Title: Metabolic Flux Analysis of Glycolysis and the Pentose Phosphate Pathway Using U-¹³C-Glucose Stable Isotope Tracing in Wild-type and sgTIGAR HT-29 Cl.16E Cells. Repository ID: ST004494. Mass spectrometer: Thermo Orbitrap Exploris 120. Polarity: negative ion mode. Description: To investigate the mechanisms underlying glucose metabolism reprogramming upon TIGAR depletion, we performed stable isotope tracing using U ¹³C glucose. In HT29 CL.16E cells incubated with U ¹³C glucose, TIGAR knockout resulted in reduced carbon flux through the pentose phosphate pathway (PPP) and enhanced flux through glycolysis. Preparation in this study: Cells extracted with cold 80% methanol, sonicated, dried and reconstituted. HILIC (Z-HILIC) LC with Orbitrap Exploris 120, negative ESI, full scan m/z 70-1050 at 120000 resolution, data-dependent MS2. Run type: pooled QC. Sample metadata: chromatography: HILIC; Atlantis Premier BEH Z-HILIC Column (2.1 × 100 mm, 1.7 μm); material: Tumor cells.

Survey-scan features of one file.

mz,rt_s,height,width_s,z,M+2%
132.8864,217,1.4e6,5,1,18
168.9893,217,1.2e6,1,-,-
96.9221,217,1.1e6,3,-,-
156.9122,217,1.0e6,7,-,-
116.0717,217,9.3e5,9,-,-
441.1420,217,5.5e5,3,1,-
144.8697,217,3.7e5,6,-,-
481.9772,217,1.9e5,8,-,-
166.8366,217,1.7e6,4,-,-
112.9225,217,1.3e6,4,-,-
471.0788,217,7.0e5,3,-,-
114.9207,217,6.8e5,10,-,-
169.8315,217,5.7e5,3,-,-
177.8599,217,5.3e5,5,-,-
191.0197,217,4.7e5,4,-,-
114.9195,217,4.2e5,10,-,-
470.0827,217,3.4e5,3,-,-
179.8601,217,3.3e5,6,-,-
182.8566,217,3.1e5,5,-,-
293.0101,217,3.1e5,2,-,-
205.0525,217,3.0e5,6,-,-
219.0340,217,2.5e5,6,-,-
507.0555,217,2.4e5,3,-,-
161.8422,217,2.3e5,4,-,-
277.0736,217,2.1e5,4,-,-
361.0071,217,9.9e5,3,-,-
180.8596,217,9.2e5,6,-,-
88.0404,217,7.2e5,17,-,-
257.8191,217,4.4e5,1,-,-
182.8616,217,4.2e5,5,-,-
255.8220,217,3.8e5,1,-,-
219.8454,217,3.8e5,2,-,-
130.0510,217,3.4e5,8,-,-
263.0580,217,3.2e5,3,-,-
195.9058,217,3.0e5,3,-,-
176.8593,217,2.9e5,3,-,-
208.9345,217,2.7e5,2,-,-
233.7998,217,2.1e5,2,-,-
179.8570,217,2.1e5,4,-,-
159.8451,217,2.0e5,4,-,-
504.6297,217,2.0e5,2,-,-
197.8079,218,1.9e6,2,1,-
168.8320,218,1.4e6,3,-,-
270.7980,218,1.3e6,3,-,-
275.0539,218,1.0e6,5,1,33
278.9813,218,9.2e5,2,-,-
116.9286,218,8.9e5,6,-,-
226.0833,218,8.3e5,2,-,-
210.8423,218,8.2e5,3,-,-
152.8837,218,6.7e5,3,-,-
150.8867,218,6.1e5,3,-,-
239.0772,218,6.1e5,5,-,-
178.8588,218,5.8e5,5,-,-
323.1071,218,5.4e5,3,1,-
174.8609,218,5.4e5,6,-,-
232.9247,218,4.9e5,3,-,-
339.9127,218,4.6e5,2,-,-
338.9116,218,4.1e5,2,-,-
201.1245,218,4.0e5,2,-,-
272.7950,218,3.8e5,3,-,-
286.7720,218,3.6e5,3,-,-
236.7993,218,2.9e5,3,-,-
149.0454,218,2.9e5,4,-,-
200.8061,218,2.7e5,3,-,-
342.0830,218,2.7e5,2,-,-
328.7567,218,2.6e5,2,-,-
116.9177,218,2.4e5,7,-,-
534.5804,218,2.4e5,2,-,-
170.8294,218,2.3e5,3,-,-
560.5910,218,2.3e5,2,-,-
810.3965,218,2.3e5,2,-,-
154.8808,218,2.2e5,2,-,-
244.0939,218,2.2e5,2,-,-
147.0449,218,2.1e5,2,-,-
500.6356,218,1.9e5,2,-,-
342.9127,218,8.0e5,2,-,-
208.8453,218,7.0e5,3,-,-
212.8393,218,5.2e5,3,-,-
336.9139,218,4.6e5,2,-,-
340.9116,218,4.5e5,2,-,-
274.1045,218,3.7e5,2,-,-
215.0396,218,3.3e5,5,-,-
326.7596,218,3.2e5,2,-,-
520.6034,218,3.1e5,2,-,-
215.0260,218,2.9e5,6,-,-
812.3937,218,2.6e5,1,-,-
138.8901,218,2.5e5,5,-,-
230.8011,218,2.4e5,3,-,-
234.7987,218,2.3e5,2,-,-
444.6738,218,2.2e5,2,-,-
442.6768,218,2.2e5,2,-,-
344.9090,218,2.2e5,2,-,-
344.9146,218,2.2e5,3,-,-
117.9287,218,2.1e5,3,-,-
228.8037,218,2.1e5,4,-,-
222.8701,218,2.0e5,2,-,-
141.0169,218,1.6e6,2,-,-
132.9002,218,1.3e6,4,-,-
130.0874,218,1.3e6,6,1,-
266.8039,218,1.0e6,2,-,-
203.0674,218,8.7e5,2,-,-
159.0411,218,6.3e5,2,-,-
253.0929,218,6.3e5,4,1,-
134.0472,218,4.4e5,15,-,-
281.2486,218,3.9e5,9,-,-
173.0568,218,3.9e5,2,-,-
592.5390,218,3.7e5,2,-,-
518.6066,218,3.6e5,2,-,-
576.5651,218,3.4e5,2,-,-
234.8023,218,3.3e5,4,-,-
231.8027,218,2.8e5,2,-,-
574.5681,218,2.7e5,2,-,-
70.0299,218,2.7e5,3,-,-
578.5621,218,2.6e5,3,-,-
828.3680,218,2.6e5,2,-,-
502.6322,218,2.5e5,2,-,-
562.5883,218,2.1e5,2,-,-
580.5591,218,2.0e5,2,-,-
826.3704,218,2.0e5,2,-,-
516.6093,218,1.9e5,2,-,-
84.0455,218,7.8e5,2,-,-
155.8656,218,7.6e5,2,-,-
170.8333,218,7.3e5,2,-,-
72.0455,218,5.9e5,3,-,-
168.8362,218,4.4e5,2,-,-
172.8301,218,3.0e5,4,-,-
460.6478,218,2.9e5,2,-,-
842.3441,218,2.8e5,1,-,-
215.0273,218,2.7e5,6,-,-
594.5362,218,2.6e5,2,-,-
325.0765,218,2.4e5,2,-,-
840.3474,218,2.3e5,1,-,-
596.5331,218,2.1e5,2,-,-
147.0452,218,2.1e5,4,-,-
824.3735,218,2.0e5,2,-,-
590.5419,218,1.9e5,2,-,-
830.3650,218,1.9e5,2,-,-
174.8291,218,1.9e5,2,-,-
199.8050,219,1.4e6,4,-,-
153.8686,219,1.2e6,3,-,-
104.0353,219,9.7e5,2,-,-
144.8664,219,3.3e5,2,-,-
844.3415,219,2.2e5,2,-,-
146.8635,219,2.2e5,2,-,-
126.9051,219,2.0e5,3,-,-
476.6218,219,1.9e5,2,-,-
547.1686,219,1.9e5,1,-,-
195.8108,219,1.8e6,2,-,-
168.9893,219,1.2e6,2,1,-
284.7749,219,5.2e5,3,-,-
190.8592,219,2.7e5,2,-,-
608.5132,219,2.7e5,1,-,-
641.0906,219,2.2e5,12,-,-
176.0564,219,2.2e5,2,-,-
169.8338,219,2.0e5,2,-,-
858.3190,219,1.9e5,1,-,-
288.7691,219,1.9e5,3,-,-
610.5101,219,1.9e5,2,-,-
209.9491,219,1.6e6,2,1,16
255.2330,219,1.0e6,14,-,-
71.0139,219,9.3e5,4,-,-
119.9470,219,9.1e5,2,-,-
164.0717,219,7.5e5,6,-,-
113.0244,219,7.2e5,5,-,-
108.9019,219,3.2e5,1,-,-
282.7778,219,3.1e5,3,-,-
266.9876,219,2.4e5,1,-,-
283.2643,219,6.2e5,12,1,-
204.0045,219,4.6e5,2,-,-
121.9441,219,3.6e5,2,-,-
201.8020,219,3.6e5,4,-,-
294.0066,219,3.2e5,1,-,-
300.7489,219,2.8e5,2,-,-
226.8163,219,2.4e5,2,-,-
231.0234,220,9.5e5,1,-,-
116.9725,220,5.5e5,1,-,-
146.9660,220,5.1e5,1,-,-
168.9893,220,1.3e6,1,-,-
108.9020,220,5.7e5,2,-,-
161.0455,220,4.8e5,5,-,-
110.8990,220,3.7e5,3,-,-
118.9695,220,2.5e5,2,-,-
373.1254,220,1.9e5,1,-,-
85.0043,221,7.1e5,13,-,-
117.0197,221,4.2e5,2,-,-
401.0755,221,2.2e5,1,-,-
118.0510,221,1.5e6,2,1,-
307.0843,221,1.4e6,1,1,-
383.0651,221,1.2e6,1,1,-
162.9824,221,7.9e5,2,-,-
75.0088,221,7.4e5,10,-,-
277.0736,221,4.7e5,1,-,-
443.1226,221,4.4e5,1,-,-
269.0878,221,3.7e5,1,-,-
306.0879,221,3.6e5,1,-,-
293.0490,221,2.3e5,1,-,-
83.0251,221,2.2e5,4,-,-
87.0087,221,5.2e5,2,-,-
263.0592,221,3.8e5,3,-,-
160.0615,221,3.2e5,2,-,-
234.9758,221,2.1e5,7,-,-
74.0248,221,9.5e5,3,-,-
177.0405,221,2.5e5,2,-,-
295.1510,221,2.2e5,1,-,-
99.0088,221,2.0e5,6,-,-
119.0350,222,1.6e6,2,1,-
359.1194,222,2.1e5,3,-,-
161.0455,222,1.1e6,2,1,-
132.9464,222,1.1e6,2,-,-
158.9889,222,1.5e6,1,-,-
201.0255,222,1.3e6,12,1,-
112.9225,222,8.5e5,7,-,-
143.0350,222,8.1e5,4,1,-
87.0088,222,6.9e5,3,-,-
116.0717,222,7.6e5,4,-,-
95.0138,222,4.5e5,4,-,-
97.0295,222,2.1e5,3,-,-
83.0138,223,3.9e5,3,-,-
125.0245,223,2.1e5,4,-,-
118.9926,223,7.0e5,6,-,-
760.7437,224,1.9e5,7,-,-
330.8979,224,8.0e5,9,-,-
161.0456,224,7.9e5,4,-,-
526.8519,224,4.6e5,8,-,-
818.7855,225,4.7e5,8,-,-
230.9234,225,4.5e5,9,-,-
524.8545,225,8.3e5,7,-,-
622.8314,225,6.8e5,8,-,-
328.9005,225,1.7e6,8,-,-
426.8774,225,1.2e6,9,-,-
820.7833,225,4.7e5,8,1,40
134.9434,225,7.5e5,9,-,-
428.8749,225,6.5e5,8,-,-
152.9958,226,8.3e5,1,-,-
722.8060,226,4.4e5,9,1,55
749.8528,226,2.1e5,2,-,-
730.8770,226,6.2e5,9,-,-
201.0710,226,3.5e5,9,-,-
916.7622,226,3.3e5,8,1,105
152.9959,226,1.8e6,1,-,-
981.7444,226,2.9e5,7,-,-
446.9269,227,2.3e5,2,-,-
250.9728,227,2.3e5,3,-,-
130.0874,227,8.7e5,6,-,-
632.8998,227,7.4e5,9,-,-
544.9041,227,2.3e5,2,-,-
1042.7808,227,2.0e5,6,-,-
337.9744,227,4.1e5,9,-,-
883.7679,227,2.8e5,8,-,-
120.0316,227,2.5e5,2,-,-
156.9866,228,6.3e5,3,-,-
436.9458,228,6.1e5,11,1,-
159.9654,228,3.6e5,8,-,-
299.0025,228,3.5e5,9,-,-
533.9283,228,3.1e5,8,-,-
787.7897,228,2.1e5,7,-,-
132.9464,228,1.9e6,5,-,-
604.8654,228,5.6e5,8,-,-
396.9794,228,3.0e5,8,-,-
884.7633,228,7.9e5,8,-,-
688.8090,228,8.5e5,9,1,23
826.8561,228,7.4e5,9,1,-
624.8291,228,5.4e5,9,-,-
212.0234,228,3.5e5,2,-,-
687.8144,228,2.8e5,7,-,-
651.8759,228,2.7e5,6,-,-
786.7861,229,9.5e5,8,-,-
71.8755,229,7.2e5,5,-,-
630.9019,229,1.8e6,10,1,-
588.8340,229,1.1e6,9,1,46
748.8490,229,9.2e5,7,-,-
846.8264,229,8.5e5,7,-,-
310.9344,229,8.4e5,8,-,-
506.8883,229,7.5e5,7,-,-
494.9565,229,2.6e5,10,1,52
139.9756,229,2.5e5,7,-,-
240.9921,229,2.0e5,11,-,-
686.8110,229,1.8e6,9,-,-
532.9250,229,1.8e6,11,-,-
882.7650,229,1.3e6,8,-,-
728.8790,229,1.3e6,9,1,-
650.8716,229,1.3e6,7,-,-
454.9176,229,8.8e5,7,-,-
1038.7836,229,8.7e5,6,1,61
408.9113,229,8.4e5,9,1,23
203.0866,229,8.3e5,9,-,-
982.7402,229,7.2e5,8,1,34
356.9411,229,7.1e5,7,-,-
148.0074,229,7.0e5,4,-,-
552.8945,229,6.9e5,7,1,-
534.9227,229,5.2e5,10,-,-
828.8541,229,4.8e5,8,-,-
944.8035,229,4.5e5,7,-,-
82.7619,229,4.3e5,7,-,-
490.8569,229,4.1e5,3,-,-
245.9844,229,3.5e5,4,-,-
72.0975,229,3.2e5,7,-,-
142.9752,229,4.5e5,9,-,-
606.8629,229,3.1e5,5,-,-
632.8601,229,3.0e5,2,-,-
926.8313,229,2.5e5,7,-,-
885.7663,229,2.3e5,4,-,-
1041.7851,229,2.0e5,3,-,-
128.0354,230,1.5e6,2,-,-
720.8085,230,5.2e5,9,-,-
203.0822,230,3.1e5,7,-,-
788.7846,230,3.0e5,4,-,-
70.9835,230,2.0e5,2,-,-
784.7881,230,1.4e6,9,1,-
201.0255,230,9.6e5,1,-,-
435.9514,230,4.1e5,10,-,-
924.8329,230,3.9e5,8,-,-
338.9291,230,3.7e5,8,-,-
256.9722,230,2.6e5,3,-,-
335.9297,230,2.4e5,3,-,-
886.7616,230,2.3e5,7,-,-
436.9062,230,2.3e5,7,-,-
257.9694,230,2.1e5,5,-,-
980.7416,230,7.8e5,8,-,-
338.9690,230,5.9e5,12,-,-
508.8863,230,2.6e5,5,-,-
89.0244,231,1.9e6,2,-,-
250.9728,231,5.7e5,2,-,-
544.9041,231,4.1e5,2,-,-
633.9035,231,2.0e5,6,-,-
446.9269,231,4.1e5,2,-,-
112.0517,231,3.3e5,23,-,-
740.8580,231,2.9e5,2,-,-
964.7679,231,2.2e5,4,1,67
112.9856,231,1.1e6,1,-,-
642.8809,231,2.6e5,2,-,-
348.9499,231,2.3e5,2,-,-
114.0561,232,9.2e5,2,-,-
156.9875,232,2.9e5,2,-,-
78.9590,232,2.5e5,3,-,-
158.9958,232,3.2e5,1,-,-
130.0874,232,7.2e5,2,-,-
866.7912,232,3.2e5,8,-,-
161.0455,233,5.9e5,2,-,-
770.8124,233,2.0e5,6,1,32
614.9281,233,3.1e5,5,-,-
157.9942,233,9.4e5,2,-,-
418.9740,233,5.6e5,5,-,-
216.0279,233,3.4e5,2,-,-
712.9052,233,2.1e5,5,-,-
320.9971,234,7.7e5,5,1,7
74.0248,234,6.6e5,3,-,-
128.0354,234,1.6e6,2,-,-
670.8373,234,4.1e5,7,1,47
768.8140,234,3.5e5,9,-,-
516.9510,234,3.4e5,4,-,-
116.9725,234,2.1e5,4,-,-
114.0561,234,9.2e5,2,-,-
223.0200,234,3.7e5,12,-,-
200.0540,234,2.8e5,4,-,-
203.0231,234,2.3e5,22,-,-
113.0244,234,1.5e6,3,1,-
161.0455,234,1.5e6,2,1,-
259.0226,234,5.4e5,2,1,8
469.0966,234,2.8e5,3,1,-
195.0445,234,1.9e5,2,-,-
128.0354,235,1.5e6,5,-,-
85.0295,235,7.7e5,2,-,-
311.0984,235,6.8e5,3,1,-
399.1508,235,5.1e5,2,1,-
71.0139,235,4.7e5,3,-,-
409.0754,235,4.1e5,3,1,-
74.0248,235,8.1e5,1,-,-
235.9737,235,4.2e5,8,-,-
347.0750,235,2.8e5,3,1,35
221.0307,235,1.2e6,3,-,-
430.1566,235,3.7e5,2,1,-
119.0170,235,4.9e5,4,1,-
572.8602,235,2.7e5,9,-,-
83.0251,235,2.2e5,10,-,-
201.0255,236,1.4e6,10,1,-
116.9725,236,2.5e5,4,-,-
159.9654,236,5.3e5,12,-,-
752.8402,236,2.0e5,7,1,44
85.0043,236,5.8e5,4,-,-
272.0541,236,5.2e5,2,1,-
173.0932,236,2.9e5,2,-,-
134.0473,236,4.2e5,9,1,-
242.0435,237,1.1e6,4,-,-
116.0717,237,4.5e5,7,-,-
132.0303,237,2.3e5,4,-,-
168.9893,237,5.7e5,1,-,-
132.9464,237,3.7e5,5,-,-
114.0561,237,8.2e5,2,-,-
114.0561,238,8.0e5,6,-,-
654.8633,239,2.1e5,9,1,-
89.0244,239,1.9e6,3,-,-
206.0670,239,2.2e5,2,-,-
168.9894,239,5.7e5,2,-,-
116.9286,239,2.4e5,2,-,-
237.0915,240,4.9e5,3,1,5
146.9660,240,4.4e5,2,-,-
217.0030,240,6.9e5,19,-,-
74.0248,240,5.9e5,3,-,-
143.9915,240,3.4e5,5,-,-
